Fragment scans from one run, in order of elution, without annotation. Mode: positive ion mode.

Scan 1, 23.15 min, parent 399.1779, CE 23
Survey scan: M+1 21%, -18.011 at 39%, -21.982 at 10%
399.1776 100
228.9670 3
320.8424 2
188.0717 2
110.1407 2
267.9793 2
302.8095 2
202.1365 2
168.1853 2

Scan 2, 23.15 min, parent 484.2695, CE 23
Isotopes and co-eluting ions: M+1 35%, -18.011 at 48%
484.2747 100
338.9077 57
171.0781 52
392.0331 49

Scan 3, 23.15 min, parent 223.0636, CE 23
223.0635 100
123.8885 19
145.8957 19
163.8958 18

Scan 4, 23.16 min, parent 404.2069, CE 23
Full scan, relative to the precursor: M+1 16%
182.9110 100
69.9874 96
233.8155 93
254.0761 88

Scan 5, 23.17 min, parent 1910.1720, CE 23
1226.3376 100
598.7856 99
1757.1903 97
157.2321 94
1230.1948 94
415.3042 92
618.9648 87

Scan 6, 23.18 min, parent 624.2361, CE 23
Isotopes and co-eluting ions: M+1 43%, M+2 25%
202.0897 100
171.4451 62
110.0296 56
90.4556 54
215.2880 52
94.1538 52
84.7518 50
562.7578 48

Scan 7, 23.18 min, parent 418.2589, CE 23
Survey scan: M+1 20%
202.0895 100
221.1437 52
203.8187 47
85.9203 46

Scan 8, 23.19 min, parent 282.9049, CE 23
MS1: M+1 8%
159.8262 100
51.9530 85

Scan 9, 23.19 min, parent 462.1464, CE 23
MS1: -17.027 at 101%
438.6875 100
310.8546 82
370.2572 75
80.0796 74

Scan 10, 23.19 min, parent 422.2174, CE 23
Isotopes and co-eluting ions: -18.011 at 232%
338.0465 100
130.0174 96
298.9186 94
258.7121 93
359.0791 87
247.2862 85

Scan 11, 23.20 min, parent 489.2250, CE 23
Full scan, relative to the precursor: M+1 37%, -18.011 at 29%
489.2248 100
293.1136 6
221.7444 6
418.9975 5
442.3224 5
230.9235 4
69.0470 4

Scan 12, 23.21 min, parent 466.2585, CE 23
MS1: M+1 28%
202.0897 100
196.8053 68
228.9651 68
265.9690 59
345.9171 59
189.8022 56
54.9281 56
65.9607 54
372.6770 54
406.2085 51
427.8419 51
84.9917 48

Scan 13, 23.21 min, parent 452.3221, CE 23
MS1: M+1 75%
188.1720 100
118.9137 88
125.9220 86
168.8246 79

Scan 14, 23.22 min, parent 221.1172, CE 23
221.1172 100
90.9767 36
107.8789 7
164.2082 6

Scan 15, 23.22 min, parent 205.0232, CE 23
205.0232 100
88.9781 13
64.9448 13
200.1362 12
198.2277 11

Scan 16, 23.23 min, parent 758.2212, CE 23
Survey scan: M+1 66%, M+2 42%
299.0616 100
429.0886 55
503.1075 49
355.0692 42
415.0371 34
359.0287 31
281.0509 28
239.0950 18
221.0850 18
149.0450 11
225.0427 11
341.0186 10
167.0556 10
202.0894 9
295.1029 7
344.8363 6
341.6542 5
369.1212 5
200.0635 4

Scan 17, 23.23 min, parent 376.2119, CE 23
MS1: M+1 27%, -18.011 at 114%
228.9600 100
228.9748 74
57.0516 43
294.1174 41
173.1115 41
133.1027 39

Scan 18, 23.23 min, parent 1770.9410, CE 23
821.6332 100
534.6683 81
211.6151 78
1331.1285 74
632.0108 72
207.8632 72
186.4753 71
179.7603 71
574.2802 70
264.6306 67
271.0215 67
838.2852 64

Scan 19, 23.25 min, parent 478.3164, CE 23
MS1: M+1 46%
254.8660 100
103.9071 90
241.2925 85
65.0369 83

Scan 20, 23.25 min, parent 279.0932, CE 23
279.0931 100
141.8973 7
222.9012 7
214.9679 7
224.2649 7
87.0276 6

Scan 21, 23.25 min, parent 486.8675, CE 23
277.0192 100
158.0851 96
197.8997 93
364.7133 89
63.0752 89
150.9954 89
146.8385 89

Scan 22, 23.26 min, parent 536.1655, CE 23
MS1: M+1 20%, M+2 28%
299.0630 100
202.0895 92
281.0511 85
314.8405 67
341.9220 64
173.1900 55
89.9681 53

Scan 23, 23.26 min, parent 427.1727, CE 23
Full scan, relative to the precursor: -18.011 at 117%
427.1719 100
103.0752 17
384.8496 17
313.3147 15

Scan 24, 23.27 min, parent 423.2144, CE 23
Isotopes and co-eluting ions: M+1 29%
423.2136 100
292.3000 6
58.9924 5
58.9137 5
392.8583 5
68.0878 5
91.1089 5

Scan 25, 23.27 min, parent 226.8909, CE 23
226.8914 100
90.9767 59
129.8270 47
134.1345 44

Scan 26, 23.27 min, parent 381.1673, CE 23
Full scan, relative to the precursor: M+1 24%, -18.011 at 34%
381.1670 100
202.0896 9
228.9650 7
75.8758 6
146.9764 5
73.9226 5

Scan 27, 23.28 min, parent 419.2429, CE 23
168.0913 100
348.2038 97
274.9608 86
74.9755 84
196.8143 80

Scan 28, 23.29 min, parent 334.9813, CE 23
195.9534 100
71.4473 92
111.7751 92
118.8064 90
125.6013 86
82.7862 85
54.2867 84
166.6665 82
150.5585 81
74.8248 78

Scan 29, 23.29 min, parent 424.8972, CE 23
202.0777 100
263.2757 19
358.7740 19
150.9987 17
129.0820 17
142.0470 16
211.1357 16
159.9791 15

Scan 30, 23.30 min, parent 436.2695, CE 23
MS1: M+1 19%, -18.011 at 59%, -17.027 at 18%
202.0774 100
228.9654 22
155.8381 16
79.0384 15
232.9706 14
153.1712 13
135.9977 13

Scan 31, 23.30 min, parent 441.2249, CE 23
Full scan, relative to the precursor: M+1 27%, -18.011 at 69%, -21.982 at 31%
441.2245 100
202.0778 24
228.9665 8
170.0576 3
201.7750 3
138.0539 3

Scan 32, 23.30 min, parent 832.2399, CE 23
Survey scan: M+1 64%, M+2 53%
355.0700 100
202.0779 47
299.0617 35
221.0845 22
281.0519 16
415.0361 16
239.0955 9
126.8528 9
190.1509 9
526.1216 8
95.0950 7

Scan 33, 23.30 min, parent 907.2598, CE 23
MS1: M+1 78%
202.0771 100
356.0719 25
546.9346 19
429.0880 17
388.8649 16
326.9328 16
151.1325 16

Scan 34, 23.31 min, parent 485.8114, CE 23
202.0776 100
228.9666 23
203.0849 17
93.8845 17
172.1350 16
259.7371 15
90.0608 15
65.9512 13

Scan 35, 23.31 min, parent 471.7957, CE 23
202.0772 100
167.9444 16
203.0837 15
72.9657 15
417.7682 14
57.9764 14
123.0750 14
90.0020 14
443.0472 13
100.9122 13
131.1595 13
157.1574 13
84.1136 12

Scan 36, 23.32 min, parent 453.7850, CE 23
202.0778 100
223.2334 22
125.1469 20
77.8955 19
58.9617 18

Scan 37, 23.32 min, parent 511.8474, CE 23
202.0776 100
228.9704 24
203.0855 23
383.4535 19
275.7342 18
85.8686 15
90.0239 14

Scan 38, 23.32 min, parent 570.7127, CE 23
202.0774 100
67.0803 20
260.9746 17
191.8649 17
169.9282 17
135.9652 17
357.2076 16
97.8526 14

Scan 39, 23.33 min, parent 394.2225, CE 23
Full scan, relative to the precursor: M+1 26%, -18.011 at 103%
202.0778 100
228.9683 22
80.8858 18
216.8032 17
335.0978 16
50.9530 16
79.8691 16
320.2361 15

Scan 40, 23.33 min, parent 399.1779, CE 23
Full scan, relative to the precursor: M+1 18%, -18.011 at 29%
399.1783 100
336.8056 2
228.9620 2
377.9630 2
209.7995 2
61.0399 2
223.8326 2

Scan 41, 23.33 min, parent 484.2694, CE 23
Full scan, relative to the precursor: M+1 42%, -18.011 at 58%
202.0782 100
228.9700 34
484.2761 31
99.9060 18
351.3622 17
266.2943 17
389.3345 16
314.6957 15
77.1123 14

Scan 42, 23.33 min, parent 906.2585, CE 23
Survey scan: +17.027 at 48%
202.0785 100
228.9667 86
429.0906 41
203.0812 25
110.0467 20
531.7418 19
640.3223 19
356.8695 18
683.9628 18
221.0849 18
101.0099 17
138.0734 15

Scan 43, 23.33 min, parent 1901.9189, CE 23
202.0782 100
203.0868 22
232.8619 20
1721.3525 19
1118.6255 18
170.5315 16
232.5246 16
410.5344 16
206.1199 15

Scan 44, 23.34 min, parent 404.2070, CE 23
151.1920 100
301.3653 100
70.0776 91
212.2636 90
51.0793 89
363.4495 88
229.0755 87
210.1846 82
125.0444 81
354.9409 81

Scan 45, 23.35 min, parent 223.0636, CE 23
223.0641 100
202.0895 40
60.9306 19
75.8765 18
79.9167 18

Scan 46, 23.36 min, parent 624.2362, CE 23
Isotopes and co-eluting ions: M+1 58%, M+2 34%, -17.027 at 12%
380.1909 100
565.7279 83
198.1124 82
114.1100 80
228.9707 80
348.2867 77

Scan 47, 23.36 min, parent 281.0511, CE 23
281.0511 100
263.7547 52
123.9911 48
166.9317 48
278.2279 47
147.9180 47
171.1518 46

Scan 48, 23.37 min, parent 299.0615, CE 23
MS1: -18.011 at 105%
225.1272 100
87.8836 52
228.9624 52
281.0534 52
92.1032 48
79.1131 47
53.9665 46
63.8898 45
175.9611 43

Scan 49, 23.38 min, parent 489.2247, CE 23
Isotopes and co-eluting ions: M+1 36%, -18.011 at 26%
489.2252 100
418.9965 6
393.4752 5
359.0803 5
267.9242 5
456.3731 4

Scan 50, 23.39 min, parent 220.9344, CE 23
90.9766 100
202.0896 39
102.0652 19
87.0637 17

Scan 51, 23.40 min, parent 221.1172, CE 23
221.1172 100
90.9766 38
117.1214 6
79.8720 6

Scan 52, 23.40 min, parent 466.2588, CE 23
105.0224 100
299.3179 94
340.3731 94
262.7835 89
87.9163 82
463.0428 82
202.8286 80
63.9859 79
84.9250 77

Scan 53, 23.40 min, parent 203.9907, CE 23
203.9902 100
133.9767 19
87.9820 17
154.1414 17
114.0172 16
147.9954 15
158.0732 14

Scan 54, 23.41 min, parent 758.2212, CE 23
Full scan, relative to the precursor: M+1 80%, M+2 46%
299.0616 100
429.0883 56
503.1071 54
415.0371 44
355.0698 41
281.0507 40
359.0285 37
239.0953 20
221.0848 16
149.0452 14
341.0185 9
225.0437 9
167.0560 9
295.1031 8
606.0596 6
107.9671 6
362.8839 5
341.2344 5

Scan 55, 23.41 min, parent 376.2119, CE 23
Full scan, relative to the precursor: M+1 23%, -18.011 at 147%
228.9668 100
309.9401 80
202.1661 69
196.9968 66

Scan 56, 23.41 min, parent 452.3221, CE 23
228.9600 100
228.9752 71
202.0895 59
413.3332 33
153.9293 33
156.1618 32
53.0528 31

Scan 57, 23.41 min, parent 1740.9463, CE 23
228.9632 100
1426.6569 65
289.5031 63
445.6445 62
267.0659 55
545.4398 54
210.4980 54

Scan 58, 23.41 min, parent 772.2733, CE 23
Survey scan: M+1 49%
221.0843 100
295.1027 80
534.2331 60
549.5838 59
754.0571 59
193.2239 59
137.9766 56

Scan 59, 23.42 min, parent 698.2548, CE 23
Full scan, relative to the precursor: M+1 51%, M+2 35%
295.1027 100
187.1488 80
689.7943 69
369.6503 69
349.8774 68
677.3635 68
408.3148 65
140.1068 63
99.1181 62

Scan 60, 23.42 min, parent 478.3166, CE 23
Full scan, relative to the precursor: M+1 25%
268.1331 100
205.1733 98
242.0476 96
67.2440 88

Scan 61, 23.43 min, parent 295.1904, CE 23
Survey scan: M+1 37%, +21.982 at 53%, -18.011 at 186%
164.9206 100
161.8579 35
58.9114 34
86.9243 34
91.9971 32
226.7981 32
289.2280 31
76.9653 31
78.0165 28
76.9592 28
56.9289 27

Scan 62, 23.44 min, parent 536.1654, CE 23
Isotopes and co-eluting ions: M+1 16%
299.0598 100
273.7173 63
281.0498 61
303.1096 57
487.9895 56
347.7378 54

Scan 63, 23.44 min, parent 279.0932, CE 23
279.0936 100
201.0687 8
113.1050 8
52.9338 7
191.8338 7
94.9724 7
65.0630 6

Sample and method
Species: Homo sapiens
Acquired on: Thermo Orbitrap Exploris 240
Treatment: HCMV infection (TB40/E-GFP)
Time: 48 hours post infection
Strain: HFF-hTERT fibroblasts
Material: cultured fibroblast cells
This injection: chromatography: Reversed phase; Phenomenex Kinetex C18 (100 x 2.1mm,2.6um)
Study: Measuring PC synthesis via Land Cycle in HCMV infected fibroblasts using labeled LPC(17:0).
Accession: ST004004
